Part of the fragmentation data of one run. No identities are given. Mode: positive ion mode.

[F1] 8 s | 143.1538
59.062   87, 60.047   15, 84.079   48, 97.063   8, 101.104   100, 102.089   40, 125.051   4, 125.099   9, 126.089   4

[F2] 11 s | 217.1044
59.062   49, 98.972   100, 115.960   12, 137.056   12, 155.066   19, 157.013   35, 158.006   95, 173.075   15, 175.976   29, 182.074   14, 182.113   13, 199.028   10, 200.089   19, 200.123   23

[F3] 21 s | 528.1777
128.049   4, 160.037   25, 172.035   2, 174.052   16, 177.096   3, 217.057   3, 218.034   2, 263.111   4, 309.116   39, 335.093   3, 353.104   100, 392.114   5, 510.150   10

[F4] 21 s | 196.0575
69.961   8, 71.937   9, 92.045   5, 96.920   19, 112.048   8, 112.893   64, 113.949   91, 152.120   20, 154.090   29, 154.973   100, 179.092   7, 179.101   7, 179.114   5, 181.153   6

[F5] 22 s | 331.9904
234.013   36, 249.987   100, 250.045   4, 331.990   38

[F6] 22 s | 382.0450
218.039   100, 225.051   10, 249.986   6, 251.996   2, 267.980   3, 284.032   4, 284.125   36, 300.008   16, 300.042   30, 300.122   4, 322.101   5, 382.043   31

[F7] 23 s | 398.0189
218.039   9, 234.012   100, 300.003   4, 300.043   4, 316.017   32, 398.017   50

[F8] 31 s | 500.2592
59.052   11, 105.070   20, 117.090   9, 121.064   13, 129.055   5, 175.134   17, 233.173   10, 267.120   10, 387.181   100, 425.129   8, 426.133   9, 482.413   6, 483.353   66, 500.259   63

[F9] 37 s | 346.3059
59.063   54, 88.115   3, 98.986   42, 174.992   25, 176.988   8, 193.091   3, 251.000   13, 252.996   22, 311.203   3, 329.004   100, 329.104   4, 329.213   3, 329.236   4, 346.306   83

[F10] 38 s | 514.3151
83.089   1, 100.113   15, 119.086   5, 135.080   1, 281.137   1, 295.117   1, 415.209   12, 512.675   1, 514.315   100

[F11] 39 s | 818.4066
119.086   10, 135.080   3, 267.119   3, 281.137   6, 387.180   30, 404.205   17, 415.211   100, 432.237   63, 818.412   34

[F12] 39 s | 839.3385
425.136   33, 453.167   100, 839.339   23

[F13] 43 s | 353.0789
127.088   3, 162.124   11, 208.154   3, 232.924   4, 244.155   9, 252.094   2, 280.097   5, 292.976   2, 293.117   2, 335.209   4, 335.245   3, 336.167   4, 336.321   2, 353.077   100

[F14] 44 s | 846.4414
119.084   11, 281.136   6, 415.209   100, 432.236   35, 846.442   51

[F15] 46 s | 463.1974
59.063   21, 137.059   1, 148.061   1, 340.943   1, 341.011   1, 342.018   3, 358.923   1, 418.223   2, 428.259   2, 430.106   2, 445.366   2, 446.119   5, 446.231   4, 463.201   100

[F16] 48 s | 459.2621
59.062   13, 88.112   1, 200.982   1, 338.966   1, 425.251   1, 442.200   1, 442.254   1, 459.261   100

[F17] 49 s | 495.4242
59.063   10, 88.115   1, 309.167   2, 375.145   3, 402.336   1, 403.314   2, 413.270   2, 435.197   2, 437.371   27, 477.147   2, 478.210   2, 478.262   1, 478.302   4, 495.423   100

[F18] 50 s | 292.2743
59.070   1, 88.077   1, 119.087   3, 123.087   1, 232.161   3, 242.247   2, 243.251   2, 244.256   13, 250.183   2, 274.209   2, 274.266   2, 275.126   2, 275.202   5, 292.273   100

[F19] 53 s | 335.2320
59.064   50, 169.108   1, 191.100   1, 192.103   2, 247.158   3, 256.962   9, 294.268   2, 300.073   1, 317.219   2, 318.164   2, 318.293   2, 335.229   100

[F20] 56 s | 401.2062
59.064   58, 88.113   13, 214.955   3, 271.940   2, 280.932   2, 296.955   4, 319.242   2, 333.289   3, 349.266   7, 366.299   2, 366.318   2, 384.224   2, 384.302   5, 401.206   100

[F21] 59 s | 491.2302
59.064   14, 215.129   1, 230.245   1, 409.173   4, 428.976   1, 431.241   4, 432.213   12, 449.159   1, 456.275   1, 474.403   1, 491.231   100

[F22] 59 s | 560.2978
59.061   4, 88.115   8, 102.058   8, 123.080   6, 171.115   6, 203.185   4, 361.272   100, 500.273   8, 516.167   6, 525.369   8, 542.286   12, 543.246   13, 543.295   6, 543.356   8

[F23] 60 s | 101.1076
55.055   3, 55.063   4, 56.058   2, 59.063   50, 59.084   1, 60.047   3, 60.087   5, 84.093   11, 101.109   100

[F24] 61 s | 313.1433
65.041   3, 91.055   77, 121.029   4, 149.022   100, 205.085   29, 239.070   5, 278.246   4, 296.172   5, 296.260   5, 313.142   44

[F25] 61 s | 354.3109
59.064   41, 59.086   2, 88.113   41, 103.073   3, 175.128   7, 237.194   2, 294.022   3, 319.222   2, 337.172   3, 337.221   5, 337.231   4, 337.263   2, 337.294   2, 354.310   100

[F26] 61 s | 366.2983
88.077   4, 88.113   100, 279.093   8, 348.290   8, 349.277   9, 366.299   11

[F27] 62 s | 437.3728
210.187   7, 217.055   6, 256.963   7, 261.046   20, 279.045   5, 321.060   5, 377.125   56, 384.326   5, 385.309   17, 402.336   14, 403.316   5, 419.347   9, 420.354   14, 437.372   100

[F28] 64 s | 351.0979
88.111   3, 128.951   3, 149.126   4, 155.078   2, 196.106   4, 222.127   3, 224.203   4, 246.922   4, 267.175   4, 273.182   6, 319.220   5, 332.810   5, 333.282   5, 351.100   100

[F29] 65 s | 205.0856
57.077   19, 118.082   28, 118.125   100, 118.936   21, 124.086   35, 142.093   30, 145.056   38, 145.100   23, 149.016   56, 149.026   80, 170.089   60, 170.115   83, 175.123   34, 205.088   100

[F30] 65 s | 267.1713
57.074   4, 80.973   4, 98.984   100, 155.045   28, 211.107   36, 225.140   4, 249.186   7, 267.171   78

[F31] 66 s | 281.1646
121.028   5, 122.031   4, 123.034   4, 149.022   57, 150.026   80, 151.028   100, 169.038   5, 205.086   4, 206.087   5, 207.093   17, 221.139   4, 225.102   5, 263.172   5, 281.165   46

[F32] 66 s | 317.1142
98.974   3, 196.914   2, 197.078   2, 246.229   2, 256.964   29, 264.244   3, 282.242   5, 282.255   9, 299.271   2, 300.179   2, 300.219   2, 300.254   5, 300.268   8, 317.112   100

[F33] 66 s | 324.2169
149.022   43, 205.085   16, 223.097   4, 240.142   4, 264.158   4, 279.086   7, 279.096   12, 279.157   55, 282.189   3, 289.216   12, 307.191   12, 307.222   15, 307.253   14, 324.212   100

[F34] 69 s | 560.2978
102.130   5, 197.115   4, 203.179   19, 361.252   6, 361.273   100, 387.139   3, 388.284   20, 542.268   8

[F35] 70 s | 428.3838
59.064   23, 88.114   10, 100.113   1, 102.123   1, 140.110   2, 271.154   1, 355.226   2, 387.169   2, 393.230   6, 411.211   3, 411.246   2, 411.269   4, 411.310   3, 428.385   100

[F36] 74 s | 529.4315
59.063   9, 102.053   4, 257.247   3, 313.273   72, 339.284   2, 340.295   17, 387.269   2, 387.280   3, 388.291   17, 471.373   11, 476.285   5, 494.284   7, 512.299   32, 529.431   100

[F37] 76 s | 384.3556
59.063   100, 88.113   41, 97.096   11, 129.130   17, 147.113   13, 214.185   12, 256.227   9, 296.282   22, 324.285   38, 326.302   40, 349.270   12, 349.303   10, 366.333   14, 367.265   55

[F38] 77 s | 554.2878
354.274   2, 413.266   100, 554.285   83

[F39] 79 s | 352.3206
74.099   11, 88.117   5, 95.088   4, 119.090   7, 121.098   4, 267.169   6, 279.091   18, 291.965   8, 294.203   5, 299.270   5, 317.241   10, 335.213   9, 335.290   56, 352.317   100

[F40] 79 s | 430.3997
59.064   28, 88.113   18, 89.117   5, 102.126   5, 348.291   4, 367.349   4, 370.006   6, 371.333   4, 384.332   4, 395.300   10, 413.302   12, 413.343   4, 413.362   4, 430.398   100

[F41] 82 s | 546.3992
89.061   2, 133.086   3, 165.090   2, 177.111   2, 184.073   11, 209.118   1, 247.206   3, 291.231   5, 335.259   2, 403.230   7, 528.344   2, 529.259   1, 529.369   34, 546.397   100

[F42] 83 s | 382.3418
59.063   31, 88.114   6, 102.093   2, 119.094   3, 149.023   5, 295.204   2, 299.153   2, 347.210   3, 347.227   2, 347.252   3, 364.234   2, 365.224   3, 365.292   7, 382.342   100

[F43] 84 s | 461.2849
59.063   36, 88.109   6, 89.065   2, 120.089   3, 347.313   19, 364.327   3, 364.344   4, 379.163   4, 383.193   10, 401.246   6, 403.351   9, 403.375   3, 444.293   26, 461.284   100

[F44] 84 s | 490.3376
88.113   74, 105.069   4, 106.075   5, 157.082   2, 199.100   2, 207.099   6, 327.255   2, 370.178   3, 430.228   5, 431.386   2, 473.293   5, 473.399   16, 490.334   100

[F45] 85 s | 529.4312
59.063   11, 88.112   1, 102.055   3, 313.271   18, 340.292   6, 387.285   5, 388.292   51, 409.168   4, 471.379   8, 494.291   10, 511.298   3, 512.288   6, 512.309   12, 529.430   100

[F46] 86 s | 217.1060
59.063   12, 98.976   22, 115.963   3, 135.078   2, 137.055   3, 155.074   3, 157.017   11, 158.009   17, 175.984   3, 180.989   4, 182.091   3, 200.128   7, 200.156   3, 217.104   100

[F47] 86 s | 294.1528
157.051   4, 161.096   26, 178.036   6, 203.104   18, 220.078   15, 221.113   19, 246.095   5, 259.122   4, 261.115   17, 276.142   20, 277.178   20, 277.217   7, 277.234   4, 294.149   100

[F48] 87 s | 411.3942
57.074   4, 59.066   19, 74.099   3, 88.079   17, 88.113   100, 132.141   6, 250.180   8, 328.125   3, 348.290   3, 351.207   10, 366.328   7, 366.341   3, 394.236   10, 394.325   24

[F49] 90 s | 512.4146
89.061   4, 102.054   2, 133.083   7, 177.113   3, 257.249   2, 313.270   5, 313.286   2, 327.202   35, 327.289   9, 340.286   3, 407.263   3, 494.278   3, 495.386   16, 512.415   100

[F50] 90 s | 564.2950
119.085   25, 133.062   5, 279.124   8, 413.193   9, 427.168   4, 547.267   100, 564.290   53

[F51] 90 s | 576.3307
88.113   17, 89.062   1, 133.086   3, 177.108   3, 184.076   3, 457.192   3, 457.201   4, 459.239   5, 479.389   24, 496.420   46, 518.326   13, 559.296   1, 559.384   4, 576.334   100

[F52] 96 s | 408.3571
59.062   26, 100.112   3, 113.129   4, 149.021   42, 163.075   3, 167.035   7, 195.123   10, 278.172   16, 350.302   6, 391.091   3, 391.243   4, 391.280   28, 391.298   7, 408.354   100

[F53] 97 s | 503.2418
105.071   10, 119.053   4, 119.084   12, 133.064   3, 195.121   5, 203.111   3, 323.211   7, 338.960   4, 340.291   8, 383.185   4, 406.357   4, 444.285   12, 486.342   8, 503.240   100

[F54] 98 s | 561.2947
59.063   13, 133.094   1, 306.248   1, 457.165   1, 498.262   1, 544.376   1, 544.396   4, 559.504   1, 561.293   100

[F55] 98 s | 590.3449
88.113   24, 119.046   1, 133.086   2, 391.304   1, 492.232   1, 493.399   4, 503.236   3, 510.437   6, 530.192   2, 530.340   1, 549.243   1, 573.286   1, 573.409   3, 590.342   100

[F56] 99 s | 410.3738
59.064   47, 84.088   1, 86.103   1, 88.114   4, 102.126   2, 132.137   13, 149.021   3, 198.148   4, 262.978   6, 393.294   3, 393.328   13, 410.373   100

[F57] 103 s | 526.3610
102.091   3, 202.107   3, 327.204   2, 341.302   8, 375.760   1, 415.217   2, 421.267   2, 477.256   1, 480.241   2, 485.284   2, 508.302   3, 509.286   3, 509.401   6, 526.359   100

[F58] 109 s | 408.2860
57.074   3, 59.064   8, 149.024   30, 155.010   2, 167.033   5, 195.124   7, 251.041   4, 373.278   3, 390.349   3, 391.217   2, 391.274   10, 391.292   17, 391.351   4, 408.286   100

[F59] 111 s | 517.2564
104.108   12, 119.050   8, 119.085   23, 249.110   7, 327.296   11, 328.295   9, 334.303   12, 413.267   5, 414.275   10, 457.177   11, 457.279   31, 458.291   100, 500.361   16, 517.254   89

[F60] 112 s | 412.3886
59.064   46, 129.127   2, 143.143   2, 175.150   2, 214.178   3, 228.196   7, 242.210   3, 301.289   2, 319.295   3, 324.324   6, 336.325   6, 352.320   11, 354.335   10, 412.387   100

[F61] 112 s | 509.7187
86.097   3, 104.107   26, 140.070   15, 166.060   3, 184.073   94, 367.285   23, 368.287   100, 433.269   14, 492.298   21, 492.347   54

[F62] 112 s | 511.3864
86.098   5, 104.108   26, 105.111   8, 125.000   6, 166.062   3, 184.072   100, 185.075   38, 258.109   3, 327.290   2, 328.291   8, 434.269   3, 493.345   67, 509.722   4

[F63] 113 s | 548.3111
86.097   1, 104.107   5, 162.947   1, 184.073   5, 433.200   1, 461.267   1, 489.235   18, 492.275   2, 496.745   1, 530.361   2, 546.557   1, 548.309   100

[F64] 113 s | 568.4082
104.107   2, 184.072   12, 492.343   8, 510.352   100, 568.404   14

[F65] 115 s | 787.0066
473.261   20, 532.335   100, 787.007   29

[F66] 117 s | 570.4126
104.107   3, 184.073   7, 185.076   3, 494.350   6, 511.357   17, 512.360   100, 540.317   13, 553.428   4

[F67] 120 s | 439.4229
88.078   4, 88.113   61, 239.147   4, 240.152   3, 266.285   4, 267.287   23, 284.294   1, 285.296   13, 335.289   2, 352.320   15, 365.260   3, 421.290   15, 422.356   5, 439.424   100

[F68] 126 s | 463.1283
207.033   51, 223.063   59, 281.051   100, 297.082   59, 341.014   43, 342.018   52, 355.073   50, 371.100   34, 381.288   29, 403.173   20, 430.086   35, 445.118   23, 445.369   41, 446.120   51

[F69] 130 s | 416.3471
59.064   69, 295.193   4, 296.196   11, 356.221   3, 399.252   2, 416.348   100

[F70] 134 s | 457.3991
59.063   8, 83.089   5, 100.113   36, 132.133   4, 295.196   64, 296.197   100, 314.215   6, 336.221   4, 355.216   24, 356.216   52, 397.241   14, 397.305   5, 439.317   4, 457.399   61

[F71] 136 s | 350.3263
71.089   6, 89.061   17, 98.987   4, 133.086   7, 141.164   4, 151.094   82, 201.173   3, 227.197   4, 249.225   4, 267.171   4, 332.296   4, 332.994   4, 333.235   9, 333.300   100

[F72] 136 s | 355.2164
59.065   4, 295.193   100, 296.189   3, 313.209   3, 338.302   3, 338.341   14, 355.215   20

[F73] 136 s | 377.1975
59.064   2, 85.068   2, 89.066   2, 98.977   2, 137.131   2, 214.961   1, 256.964   73, 295.197   10, 317.014   2, 317.024   3, 319.185   2, 336.181   2, 336.208   3, 377.196   100

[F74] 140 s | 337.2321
59.063   5, 84.083   2, 173.053   1, 183.113   1, 194.090   1, 201.050   4, 214.959   1, 232.969   2, 254.113   2, 254.149   4, 277.000   5, 279.089   12, 295.167   2, 337.233   100

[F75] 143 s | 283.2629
96.950   53, 102.965   75, 114.964   64, 162.999   63, 171.026   71, 180.971   50, 196.142   64, 224.136   37, 227.093   37, 265.121   45, 265.170   100, 265.247   60, 266.180   90, 283.261   72

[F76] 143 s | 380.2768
81.020   15, 94.026   8, 150.088   10, 164.104   10, 178.118   11, 192.135   11, 193.143   79, 221.175   28, 222.146   100, 238.141   22, 250.177   29, 334.272   30, 363.309   7, 380.277   95

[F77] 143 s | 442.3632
59.063   27, 88.114   10, 89.117   5, 95.083   1, 155.004   3, 321.210   4, 322.212   13, 327.289   2, 382.233   5, 407.255   9, 425.271   1, 425.317   3, 425.353   3, 442.366   100

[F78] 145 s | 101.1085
55.059   5, 55.066   1, 56.060   3, 59.063   46, 59.086   1, 60.047   12, 83.085   1, 84.084   4, 84.092   2, 101.109   100

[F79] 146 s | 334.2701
113.065   1, 121.103   1, 149.089   1, 161.132   2, 187.145   1, 243.123   2, 255.227   1, 299.184   2, 317.200   2, 317.226   1, 317.251   9, 317.261   7, 334.273   100

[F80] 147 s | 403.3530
71.054   2, 81.072   2, 93.073   3, 135.115   4, 147.113   3, 165.126   2, 183.136   2, 199.133   4, 200.161   8, 216.159   5, 216.223   3, 245.222   1, 286.227   2, 403.352   100

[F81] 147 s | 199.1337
54.993   10, 81.067   12, 84.077   10, 98.977   100, 113.985   14, 116.947   23, 127.954   10, 134.959   21, 140.001   24, 140.037   7, 157.974   80, 158.012   55, 180.978   23, 181.080   8

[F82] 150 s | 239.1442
59.055   15, 84.080   16, 105.036   23, 127.048   16, 154.080   21, 163.075   100, 170.082   37, 177.115   10, 180.977   10, 197.094   51, 197.131   21, 221.146   19, 221.158   19, 222.157   8

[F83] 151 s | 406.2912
84.083   5, 207.031   6, 221.176   28, 250.177   100, 260.201   18, 261.202   35, 262.182   9, 276.185   21, 278.165   4, 306.206   42, 323.206   6, 360.282   11, 376.313   58, 389.193   7

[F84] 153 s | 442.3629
59.063   37, 88.113   48, 89.118   14, 322.219   2, 327.290   8, 337.319   1, 354.338   1, 355.172   2, 407.262   10, 424.299   2, 425.260   2, 425.305   5, 425.317   3, 442.364   100

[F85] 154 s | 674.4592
267.123   18, 323.184   26, 379.242   3, 415.175   16, 433.185   16, 471.233   21, 489.244   22, 527.302   27, 545.309   52, 583.370   6, 601.373   25, 639.427   7, 657.430   13, 674.460   100

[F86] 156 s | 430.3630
59.064   36, 88.113   8, 100.112   4, 245.252   4, 295.192   23, 296.195   100, 307.261   4, 311.294   12, 370.233   28, 395.320   8, 412.290   4, 413.214   4, 413.311   4, 430.369   100

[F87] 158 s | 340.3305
59.063   100, 102.093   3, 197.118   4, 299.155   2, 305.254   5, 322.276   5, 323.191   12, 323.242   3, 340.327   54

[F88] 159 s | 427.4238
59.063   6, 74.099   53, 88.116   4, 163.149   1, 185.119   5, 336.324   2, 347.325   5, 353.158   10, 354.342   11, 364.359   3, 395.313   5, 427.420   100

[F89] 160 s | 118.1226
55.057   3, 58.068   22, 59.076   2, 72.084   13, 74.066   2, 86.098   100, 100.115   9, 101.123   10, 118.124   90

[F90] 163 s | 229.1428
59.066   100, 82.073   49, 95.087   42, 124.114   72, 127.953   36, 168.983   47, 170.089   47, 176.157   86, 187.103   49, 187.142   98, 211.167   42, 212.137   42, 212.170   52, 214.143   42

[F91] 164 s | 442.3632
59.065   43, 88.114   8, 100.109   2, 155.015   3, 257.246   4, 327.288   7, 352.314   3, 407.250   14, 407.271   6, 410.363   2, 424.296   3, 425.191   5, 425.407   6, 442.366   100

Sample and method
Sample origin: Homo sapiens
Material: cultured cells
Strain: GSC 8-11
Genotype: ACADM knockdown (shACADM4)
Dataset: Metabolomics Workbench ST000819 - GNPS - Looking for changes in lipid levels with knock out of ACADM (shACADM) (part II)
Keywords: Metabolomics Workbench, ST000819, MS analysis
